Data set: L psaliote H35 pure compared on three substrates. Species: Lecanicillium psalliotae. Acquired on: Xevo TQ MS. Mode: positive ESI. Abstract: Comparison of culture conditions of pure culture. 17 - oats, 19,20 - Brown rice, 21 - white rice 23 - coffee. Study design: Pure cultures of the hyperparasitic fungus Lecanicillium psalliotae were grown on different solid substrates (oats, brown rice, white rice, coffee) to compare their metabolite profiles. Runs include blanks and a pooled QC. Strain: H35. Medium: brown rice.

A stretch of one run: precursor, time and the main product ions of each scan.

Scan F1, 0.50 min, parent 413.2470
145.026 -- 1.00 | 152.019 -- 0.36 | 189.019 -- 0.44 | 233.103 -- 0.37 | 258.923 -- 0.52 | 273.983 -- 0.30 | 286.976 -- 0.50 | 302.137 -- 0.29 | 307.825 -- 0.35 | 309.966 -- 0.34 | 313.027 -- 0.47 | 332.751 -- 0.43 | 337.227 -- 0.28 | 340.843 -- 0.80 | 349.217 -- 0.29 | 351.231 -- 0.69 | 353.228 -- 0.75 | 354.837 -- 0.55 | 355.228 -- 0.35 | 355.803 -- 0.31 | 356.018 -- 0.29 | 360.841 -- 0.58 | 368.245 -- 0.32 | 372.846 -- 0.95 | 395.255 -- 0.28 | 395.957 -- 0.47 | 396.265 -- 0.29 | 397.077 -- 0.61

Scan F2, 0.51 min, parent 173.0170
60.984 -- 0.04 | 63.007 -- 0.05 | 71.931 -- 0.07 | 72.988 -- 0.27 | 86.021 -- 0.08 | 88.982 -- 0.05 | 89.939 -- 0.04 | 98.998 -- 0.06 | 106.992 -- 0.56 | 112.958 -- 0.10 | 115.031 -- 0.03 | 116.977 -- 1.00 | 118.995 -- 0.07 | 119.086 -- 0.11 | 130.007 -- 0.03 | 131.926 -- 0.11 | 132.991 -- 0.05 | 133.013 -- 0.03 | 133.057 -- 0.03 | 133.928 -- 0.16 | 134.046 -- 0.03 | 138.967 -- 0.03 | 143.085 -- 0.05 | 149.935 -- 0.03 | 154.091 -- 0.04 | 156.153 -- 0.06 | 157.958 -- 0.05 | 158.002 -- 0.60

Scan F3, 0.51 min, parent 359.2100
231.899 -- 0.62 | 239.814 -- 1.00 | 244.943 -- 0.47 | 253.883 -- 0.37 | 253.969 -- 0.62 | 257.827 -- 0.37 | 260.921 -- 0.62 | 260.952 -- 0.30 | 267.889 -- 0.39 | 272.879 -- 0.47 | 281.126 -- 0.41 | 290.942 -- 0.32 | 299.184 -- 0.63 | 300.811 -- 0.56 | 300.967 -- 0.44 | 301.845 -- 0.56 | 307.808 -- 0.55 | 312.143 -- 0.33 | 319.088 -- 0.47 | 319.836 -- 0.31 | 323.795 -- 0.32 | 325.196 -- 0.80 | 327.972 -- 0.60 | 340.237 -- 0.61 | 341.012 -- 0.57 | 341.251 -- 0.50 | 342.028 -- 0.35 | 342.855 -- 0.36

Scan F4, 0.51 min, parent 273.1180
125.980 -- 0.14 | 146.877 -- 0.36 | 148.928 -- 0.17 | 150.893 -- 0.16 | 166.893 -- 0.17 | 168.904 -- 0.21 | 176.910 -- 0.19 | 184.900 -- 0.55 | 186.997 -- 0.15 | 188.904 -- 0.53 | 192.964 -- 0.21 | 202.914 -- 0.15 | 206.921 -- 0.15 | 209.079 -- 0.18 | 210.932 -- 0.21 | 212.893 -- 1.00 | 213.131 -- 0.43 | 213.855 -- 0.37 | 226.920 -- 0.27 | 227.922 -- 0.14 | 230.911 -- 0.19 | 231.936 -- 0.21 | 234.912 -- 0.35 | 235.166 -- 0.27 | 236.999 -- 0.20 | 254.918 -- 0.50 | 255.176 -- 0.27 | 256.904 -- 0.15

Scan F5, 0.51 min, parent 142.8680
60.988 -- 0.05 | 78.995 -- 0.05 | 90.918 -- 0.07 | 102.013 -- 0.45 | 106.912 -- 0.12 | 108.926 -- 0.50 | 120.024 -- 0.12 | 124.857 -- 0.04 | 124.921 -- 1.00 | 128.120 -- 0.06

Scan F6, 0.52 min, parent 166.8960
72.035 -- 0.05 | 84.960 -- 0.05 | 86.021 -- 0.18 | 89.070 -- 0.22 | 94.970 -- 0.20 | 96.961 -- 0.81 | 102.013 -- 0.13 | 103.007 -- 0.12 | 113.967 -- 0.06 | 118.087 -- 0.06 | 124.958 -- 0.27 | 126.046 -- 0.09 | 127.023 -- 0.12 | 127.966 -- 0.05 | 128.951 -- 1.00 | 129.020 -- 0.06 | 129.965 -- 0.08 | 130.002 -- 0.27 | 131.007 -- 0.34 | 136.958 -- 0.10 | 137.980 -- 0.06 | 141.089 -- 0.07 | 142.070 -- 0.06 | 147.028 -- 0.12 | 149.006 -- 0.13 | 149.014 -- 0.19 | 149.069 -- 0.17 | 150.015 -- 0.08

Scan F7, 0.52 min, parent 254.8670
102.094 -- 0.18 | 130.992 -- 0.20 | 133.015 -- 0.19 | 135.049 -- 0.60 | 140.953 -- 0.38 | 146.933 -- 0.18 | 150.916 -- 0.34 | 156.867 -- 0.33 | 168.950 -- 0.36 | 169.973 -- 0.42 | 176.932 -- 0.20 | 192.979 -- 0.19 | 194.955 -- 1.00 | 195.026 -- 0.23 | 197.003 -- 0.27 | 197.041 -- 0.36 | 197.903 -- 0.17 | 198.925 -- 0.59 | 209.008 -- 0.19 | 211.988 -- 0.45 | 215.041 -- 0.42 | 216.018 -- 0.29 | 216.062 -- 0.30 | 216.152 -- 0.20 | 216.947 -- 0.75 | 217.969 -- 0.29 | 222.007 -- 0.18 | 238.947 -- 0.18

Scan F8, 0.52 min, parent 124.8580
95.072 -- 1.00

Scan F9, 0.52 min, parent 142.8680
60.986 -- 0.26 | 78.997 -- 0.17 | 90.915 -- 0.06 | 99.965 -- 0.02 | 102.005 -- 0.22 | 102.015 -- 1.00 | 103.955 -- 0.02 | 104.016 -- 0.02 | 104.947 -- 0.02 | 106.914 -- 0.04 | 108.928 -- 0.43 | 109.886 -- 0.02 | 113.031 -- 0.06 | 117.070 -- 0.03 | 120.002 -- 0.02 | 120.026 -- 0.08 | 124.921 -- 0.90 | 126.038 -- 0.03

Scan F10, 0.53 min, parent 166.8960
55.935 -- 0.05 | 60.989 -- 0.06 | 78.998 -- 0.40 | 82.945 -- 0.06 | 87.013 -- 0.53 | 88.984 -- 0.17 | 93.033 -- 0.05 | 94.967 -- 0.06 | 96.959 -- 0.22 | 96.967 -- 0.44 | 97.117 -- 0.05 | 102.012 -- 0.04 | 103.012 -- 0.23 | 105.031 -- 0.05 | 121.027 -- 0.07 | 126.080 -- 0.09 | 126.953 -- 0.16 | 128.948 -- 0.45 | 130.011 -- 0.27 | 131.006 -- 1.00 | 132.001 -- 0.06 | 133.016 -- 0.10 | 140.072 -- 0.05 | 146.957 -- 0.09 | 149.012 -- 0.16 | 149.025 -- 0.10 | 150.029 -- 0.16

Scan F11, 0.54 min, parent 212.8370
70.958 -- 0.19 | 81.064 -- 0.26 | 88.969 -- 0.14 | 90.903 -- 0.14 | 102.001 -- 0.21 | 114.951 -- 0.17 | 122.057 -- 0.20 | 127.967 -- 0.24 | 128.960 -- 0.47 | 130.973 -- 0.29 | 131.933 -- 0.54 | 133.930 -- 1.00 | 146.969 -- 0.23 | 156.980 -- 0.21 | 157.033 -- 0.14 | 159.017 -- 0.15 | 166.951 -- 0.13 | 170.995 -- 0.32 | 172.019 -- 0.17 | 173.002 -- 0.14 | 173.014 -- 0.21 | 173.039 -- 0.91 | 174.978 -- 0.17 | 176.054 -- 0.29 | 176.956 -- 0.20 | 184.123 -- 0.19 | 194.953 -- 0.64 | 197.970 -- 0.14

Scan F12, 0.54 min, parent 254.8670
124.040 -- 0.49 | 124.906 -- 0.26 | 147.982 -- 0.50 | 150.979 -- 0.57 | 163.035 -- 0.28 | 166.968 -- 0.29 | 168.085 -- 0.29 | 168.954 -- 0.32 | 173.043 -- 0.32 | 174.845 -- 0.41 | 182.083 -- 0.26 | 186.956 -- 0.31 | 189.121 -- 0.28 | 192.003 -- 0.52 | 193.986 -- 0.28 | 195.010 -- 0.29 | 195.063 -- 0.58 | 197.051 -- 0.30 | 199.034 -- 0.50 | 202.911 -- 0.32 | 209.080 -- 0.53 | 212.946 -- 0.35 | 213.967 -- 1.00 | 214.003 -- 0.30 | 214.786 -- 0.26 | 214.970 -- 0.39 | 214.989 -- 0.27 | 239.086 -- 0.56

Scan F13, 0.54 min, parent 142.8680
60.979 -- 0.02 | 60.987 -- 0.15 | 90.910 -- 0.01 | 100.953 -- 0.02 | 100.962 -- 0.01 | 101.955 -- 0.04 | 102.014 -- 1.00 | 102.960 -- 0.02 | 103.011 -- 0.01 | 103.957 -- 0.07 | 106.911 -- 0.05 | 108.926 -- 0.17 | 113.030 -- 0.07 | 117.075 -- 0.04 | 118.059 -- 0.03 | 120.023 -- 0.08 | 120.109 -- 0.01 | 124.921 -- 0.60 | 125.004 -- 0.02 | 125.055 -- 0.04 | 128.065 -- 0.04 | 130.009 -- 0.05

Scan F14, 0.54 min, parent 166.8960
67.027 -- 0.13 | 79.004 -- 0.22 | 81.048 -- 0.16 | 86.016 -- 0.14 | 86.941 -- 0.09 | 96.960 -- 1.00 | 97.037 -- 0.13 | 104.996 -- 0.14 | 109.945 -- 0.10 | 110.962 -- 0.27 | 121.031 -- 0.14 | 122.066 -- 0.08 | 123.054 -- 0.09 | 124.051 -- 0.51 | 126.952 -- 0.13 | 128.955 -- 0.49 | 129.010 -- 0.16 | 130.009 -- 0.75 | 131.004 -- 0.80 | 139.103 -- 0.15 | 148.080 -- 0.10 | 149.007 -- 0.12 | 149.014 -- 0.13 | 149.027 -- 0.23 | 149.044 -- 0.43 | 149.994 -- 0.09 | 152.069 -- 0.07 | 152.082 -- 0.25

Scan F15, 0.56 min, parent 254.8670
78.038 -- 0.43 | 143.982 -- 0.30 | 148.935 -- 0.51 | 165.057 -- 0.48 | 165.962 -- 0.67 | 168.950 -- 0.46 | 170.081 -- 0.29 | 173.938 -- 0.30 | 175.003 -- 0.32 | 184.962 -- 0.30 | 186.969 -- 0.50 | 195.046 -- 1.00 | 195.087 -- 0.41 | 196.060 -- 0.67 | 196.976 -- 0.42 | 197.041 -- 0.32 | 202.910 -- 0.30 | 204.948 -- 0.36 | 210.037 -- 0.72 | 214.983 -- 0.45 | 220.925 -- 0.87 | 222.100 -- 0.29 | 222.988 -- 0.61 | 236.042 -- 0.67 | 236.097 -- 0.62 | 237.839 -- 0.32 | 239.051 -- 0.48 | 241.101 -- 0.43

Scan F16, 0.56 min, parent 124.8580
75.001 -- 0.68 | 77.017 -- 0.37 | 80.051 -- 1.00 | 98.055 -- 0.81 | 106.034 -- 0.38 | 108.044 -- 0.43 | 108.052 -- 0.84 | 110.031 -- 0.31

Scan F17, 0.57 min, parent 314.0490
97.030 -- 0.17 | 135.047 -- 0.03 | 136.062 -- 1.00 | 137.064 -- 0.12 | 143.018 -- 0.09 | 156.894 -- 0.03 | 161.023 -- 0.02 | 162.846 -- 0.03 | 164.057 -- 0.04 | 178.073 -- 0.07 | 179.039 -- 0.02 | 204.837 -- 0.02 | 210.965 -- 0.06 | 211.880 -- 0.02 | 220.086 -- 0.02 | 228.941 -- 0.02 | 234.904 -- 0.02 | 243.085 -- 0.03 | 253.032 -- 0.07 | 253.060 -- 0.04 | 255.952 -- 0.03 | 266.998 -- 0.03 | 274.060 -- 0.02 | 278.083 -- 0.05 | 285.096 -- 0.02 | 296.079 -- 0.12 | 296.097 -- 0.02 | 305.046 -- 0.03

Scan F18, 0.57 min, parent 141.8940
60.989 -- 0.24 | 79.000 -- 0.07 | 90.918 -- 0.05 | 100.961 -- 0.09 | 102.014 -- 1.00 | 103.954 -- 0.21 | 108.929 -- 0.22 | 113.031 -- 0.05 | 115.057 -- 0.12 | 120.017 -- 0.09 | 120.025 -- 0.16 | 120.966 -- 0.08 | 124.035 -- 0.20 | 124.047 -- 0.07 | 124.919 -- 0.96 | 128.063 -- 0.06

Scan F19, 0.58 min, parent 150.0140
93.006 -- 0.19 | 93.014 -- 0.22 | 94.040 -- 0.29 | 108.046 -- 0.15 | 110.035 -- 0.15 | 110.068 -- 0.15 | 111.063 -- 0.15 | 119.033 -- 0.26 | 121.044 -- 0.51 | 123.066 -- 0.18 | 125.066 -- 0.17 | 131.012 -- 0.13 | 133.027 -- 0.17 | 133.054 -- 1.00 | 134.060 -- 0.30 | 135.021 -- 0.28 | 135.037 -- 0.18 | 135.055 -- 0.23 | 137.085 -- 0.14

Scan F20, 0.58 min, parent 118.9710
69.048 -- 0.76 | 79.002 -- 1.00 | 93.030 -- 1.00 | 93.048 -- 0.74 | 102.015 -- 1.00

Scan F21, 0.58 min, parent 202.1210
62.062 -- 0.14 | 81.069 -- 0.04 | 84.074 -- 0.03 | 84.084 -- 0.03 | 85.068 -- 0.04 | 102.091 -- 1.00 | 103.092 -- 0.03 | 104.996 -- 0.06 | 122.973 -- 0.04 | 123.118 -- 0.14 | 124.120 -- 0.04 | 128.106 -- 0.05 | 129.045 -- 0.07 | 138.917 -- 0.03 | 146.114 -- 0.04 | 154.012 -- 0.04 | 159.033 -- 0.04 | 168.919 -- 0.06 | 168.949 -- 0.05 | 170.936 -- 0.08 | 173.034 -- 0.05 | 174.084 -- 0.03 | 183.013 -- 0.03 | 187.046 -- 0.03

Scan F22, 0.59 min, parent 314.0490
97.027 -- 0.23 | 102.089 -- 0.04 | 122.075 -- 0.06 | 136.063 -- 1.00 | 137.067 -- 0.11 | 143.017 -- 0.10 | 159.026 -- 0.05 | 164.055 -- 0.08 | 170.092 -- 0.06 | 178.072 -- 0.09 | 184.915 -- 0.07 | 185.046 -- 0.05 | 192.031 -- 0.05 | 201.069 -- 0.07 | 202.920 -- 0.05 | 228.895 -- 0.09 | 229.737 -- 0.08 | 237.984 -- 0.12 | 248.074 -- 0.04 | 250.086 -- 0.06 | 254.924 -- 0.04 | 258.950 -- 0.06 | 275.910 -- 0.09 | 287.137 -- 0.08 | 296.082 -- 0.05 | 297.086 -- 0.05 | 299.080 -- 0.17 | 299.144 -- 0.05

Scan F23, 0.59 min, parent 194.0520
61.012 -- 0.04 | 80.944 -- 0.05 | 107.009 -- 0.07 | 107.015 -- 0.09 | 107.048 -- 0.12 | 107.075 -- 0.05 | 110.992 -- 0.07 | 111.938 -- 0.04 | 113.964 -- 0.27 | 114.099 -- 0.09 | 114.946 -- 0.06 | 114.999 -- 0.04 | 131.009 -- 0.14 | 135.044 -- 1.00 | 135.096 -- 0.04 | 136.051 -- 0.09 | 136.078 -- 0.07 | 148.134 -- 0.05 | 151.002 -- 0.23 | 154.985 -- 0.08 | 155.030 -- 0.06 | 155.968 -- 0.08 | 155.989 -- 0.08 | 156.026 -- 0.04 | 163.038 -- 0.05 | 164.071 -- 0.06 | 173.044 -- 0.04 | 178.082 -- 0.04

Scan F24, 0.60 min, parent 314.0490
72.939 -- 0.09 | 97.028 -- 0.32 | 119.025 -- 0.10 | 136.063 -- 1.00 | 137.062 -- 0.10 | 137.071 -- 0.09 | 188.907 -- 0.29 | 200.047 -- 0.19 | 206.913 -- 0.23 | 213.112 -- 0.10 | 225.016 -- 0.09 | 233.913 -- 0.15 | 234.909 -- 0.12 | 236.996 -- 0.22 | 248.078 -- 0.11 | 250.065 -- 0.11 | 255.052 -- 0.40 | 257.238 -- 0.09 | 263.982 -- 0.10 | 266.997 -- 0.17 | 267.118 -- 0.09 | 272.988 -- 0.09 | 275.963 -- 0.10 | 280.016 -- 0.09 | 280.081 -- 0.16 | 281.050 -- 0.09 | 285.122 -- 0.32 | 299.089 -- 0.11

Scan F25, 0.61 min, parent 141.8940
60.986 -- 0.25 | 100.963 -- 0.03 | 102.012 -- 1.00 | 103.955 -- 0.04 | 104.016 -- 0.05 | 120.025 -- 0.05 | 124.921 -- 0.13 | 125.020 -- 0.02 | 126.040 -- 0.07 | 127.058 -- 0.03 | 128.059 -- 0.02

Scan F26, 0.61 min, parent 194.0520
72.941 -- 0.14 | 94.977 -- 0.10 | 104.969 -- 0.11 | 104.993 -- 0.14 | 107.011 -- 0.10 | 107.048 -- 0.16 | 107.056 -- 0.25 | 108.975 -- 0.23 | 111.941 -- 0.53 | 113.965 -- 0.44 | 116.970 -- 0.26 | 124.969 -- 0.21 | 125.039 -- 0.15 | 126.946 -- 0.10 | 135.045 -- 1.00 | 149.046 -- 0.13 | 150.093 -- 0.14 | 153.004 -- 0.16 | 154.988 -- 0.17 | 155.028 -- 0.29 | 156.034 -- 0.12 | 163.035 -- 0.72 | 163.048 -- 0.10 | 164.071 -- 0.15 | 165.108 -- 0.39 | 178.082 -- 0.13 | 181.061 -- 0.12 | 182.989 -- 0.21

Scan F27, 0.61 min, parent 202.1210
62.058 -- 0.31 | 97.972 -- 0.23 | 102.091 -- 1.00 | 116.978 -- 0.07 | 116.996 -- 0.11 | 119.965 -- 0.09 | 123.119 -- 0.08 | 123.961 -- 0.08 | 132.988 -- 0.14 | 140.926 -- 0.17 | 150.996 -- 0.09 | 152.979 -- 0.15 | 155.031 -- 0.09 | 160.972 -- 0.09 | 160.987 -- 0.21 | 161.035 -- 0.14 | 162.992 -- 0.13 | 163.012 -- 0.07 | 169.054 -- 0.20 | 170.940 -- 0.06 | 173.031 -- 0.08 | 173.040 -- 0.15 | 175.053 -- 0.07 | 176.112 -- 0.07 | 186.062 -- 0.13 | 187.020 -- 0.10 | 187.052 -- 0.12 | 187.146 -- 0.07

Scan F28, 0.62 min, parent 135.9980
65.039 -- 0.05 | 92.027 -- 0.05 | 93.010 -- 0.06 | 94.041 -- 0.17 | 94.967 -- 0.05 | 96.961 -- 0.60 | 97.045 -- 0.06 | 105.936 -- 0.07 | 107.047 -- 0.05 | 108.084 -- 0.06 | 109.053 -- 0.07 | 118.058 -- 0.06 | 119.037 -- 1.00 | 120.966 -- 0.06 | 124.034 -- 0.05 | 128.952 -- 0.15 | 129.957 -- 0.06

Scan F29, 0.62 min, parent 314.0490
97.030 -- 0.33 | 108.052 -- 0.13 | 136.062 -- 1.00 | 136.105 -- 0.14 | 137.968 -- 0.21 | 162.964 -- 0.13 | 178.072 -- 0.29 | 187.066 -- 0.35 | 187.146 -- 0.13 | 188.914 -- 0.24 | 213.862 -- 0.13 | 220.960 -- 0.16 | 234.912 -- 0.14 | 239.022 -- 0.18 | 241.921 -- 0.14 | 252.977 -- 0.14 | 253.091 -- 0.19 | 254.909 -- 0.23 | 255.118 -- 0.13 | 258.958 -- 0.51 | 266.068 -- 0.20 | 278.984 -- 0.14 | 280.979 -- 0.14 | 282.120 -- 0.42 | 296.074 -- 0.21 | 299.089 -- 0.14 | 299.186 -- 0.24 | 303.149 -- 0.14

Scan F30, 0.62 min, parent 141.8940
60.988 -- 0.25 | 90.916 -- 0.02 | 100.959 -- 0.21 | 102.012 -- 1.00 | 103.957 -- 0.04 | 104.009 -- 0.05 | 104.022 -- 0.02 | 117.076 -- 0.04 | 120.025 -- 0.14 | 124.078 -- 0.04 | 124.912 -- 0.04 | 124.923 -- 0.06 | 126.037 -- 0.05
